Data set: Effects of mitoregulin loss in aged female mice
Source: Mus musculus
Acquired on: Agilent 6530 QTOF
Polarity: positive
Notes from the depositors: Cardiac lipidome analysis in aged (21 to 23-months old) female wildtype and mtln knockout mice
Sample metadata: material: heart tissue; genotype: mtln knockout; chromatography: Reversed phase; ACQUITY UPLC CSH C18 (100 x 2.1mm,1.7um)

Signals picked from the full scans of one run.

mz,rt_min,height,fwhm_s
1528.109,8.25,2.7e3,6
1427.016,8.27,1.1e4,10
1582.123,8.27,6.6e3,5
707.492,8.27,6.5e3,12
1237.815,8.27,3.6e3,7
1469.015,8.27,3.2e3,6
830.671,8.27,2.2e3,7
1465.018,8.27,1.9e3,6
1559.126,8.27,1.7e3,10
782.572,8.28,2.2e4,33
1460.986,8.28,5.3e3,9
877.678,8.28,3.0e3,10
1574.099,8.28,2.9e3,9
1600.160,8.28,2.6e3,7
733.608,8.29,2.5e3,9
762.569,8.30,1.8e4,12
798.547,8.31,2.5e4,12
850.631,8.31,2.4e4,7
1301.942,8.31,5.7e3,7
716.513,8.31,4.3e3,6
963.579,8.31,2.1e3,7
831.578,8.31,2.1e3,9
550.629,8.33,8.1e3,7
848.509,8.33,4.7e3,10
723.528,8.33,4.7e3,11
531.902,8.34,7.3e3,11
846.605,8.34,6.0e3,9
1062.792,8.34,5.1e3,15
698.592,8.34,2.8e3,12
694.497,8.34,2.2e3,14
701.410,8.35,2.1e4,6
639.496,8.35,3.2e3,8
828.563,8.36,4.6e3,14
999.635,8.37,2.6e3,8
390.312,8.37,2.2e3,23
872.600,8.37,1.7e3,8
676.529,8.38,5.3e3,7
856.584,8.40,8.5e3,11
832.586,8.41,9.8e3,14
816.554,8.42,2.3e4,6
822.627,8.42,2.1e4,8
881.675,8.42,2.2e3,7
844.619,8.42,2.0e3,9
1611.129,8.42,1.9e3,6
895.688,8.42,1.7e3,7
679.470,8.43,6.8e3,5
830.657,8.43,4.4e3,6
1588.133,8.43,3.4e3,7
876.593,8.43,2.4e3,6
432.245,8.43,2.0e3,18
860.614,8.44,1.7e4,6
724.526,8.44,3.9e3,8
842.630,8.44,2.1e3,5
884.614,8.46,1.1e4,6
804.610,8.46,5.5e3,12
732.576,8.46,2.9e3,16
756.566,8.46,2.1e3,15
1586.143,8.46,1.7e3,11
1546.122,8.47,2.9e3,4
774.562,8.48,1.8e4,5
888.647,8.48,9.1e3,6
689.511,8.48,3.5e3,7
831.576,8.48,2.0e3,27
1504.110,8.49,3.3e3,5
1554.169,8.49,2.3e3,6
1590.186,8.49,2.1e3,14
1614.177,8.49,1.8e3,11
1007.637,8.50,3.6e3,6
1530.133,8.50,3.5e3,5
853.673,8.50,2.8e3,4
684.557,8.51,1.9e4,6
783.597,8.51,1.7e4,7
1511.182,8.51,5.5e3,6
1533.164,8.51,3.1e3,6
1575.160,8.51,1.7e3,6
865.650,8.53,1.1e4,10
1537.187,8.53,4.9e3,6
1514.154,8.53,4.9e3,6
1518.259,8.53,4.0e3,4
1556.153,8.53,3.3e3,5
1559.175,8.53,2.9e3,7
1536.150,8.53,2.4e3,7
731.593,8.53,2.2e3,6
746.452,8.54,8.0e3,7
1521.230,8.54,7.9e3,5
303.181,8.54,5.5e3,7
569.333,8.54,4.2e3,6
767.381,8.54,4.0e3,6
427.252,8.54,3.5e3,8
285.171,8.54,1.9e3,6
711.416,8.54,1.7e3,7
751.407,8.55,1.2e4,6
1540.174,8.55,6.3e3,8
1524.198,8.55,5.8e3,6
1563.167,8.55,2.8e3,7
1544.199,8.55,2.6e3,5
1546.183,8.55,2.5e3,6
783.105,8.55,2.3e3,5
705.564,8.56,1.9e3,5
1566.180,8.57,4.3e3,8
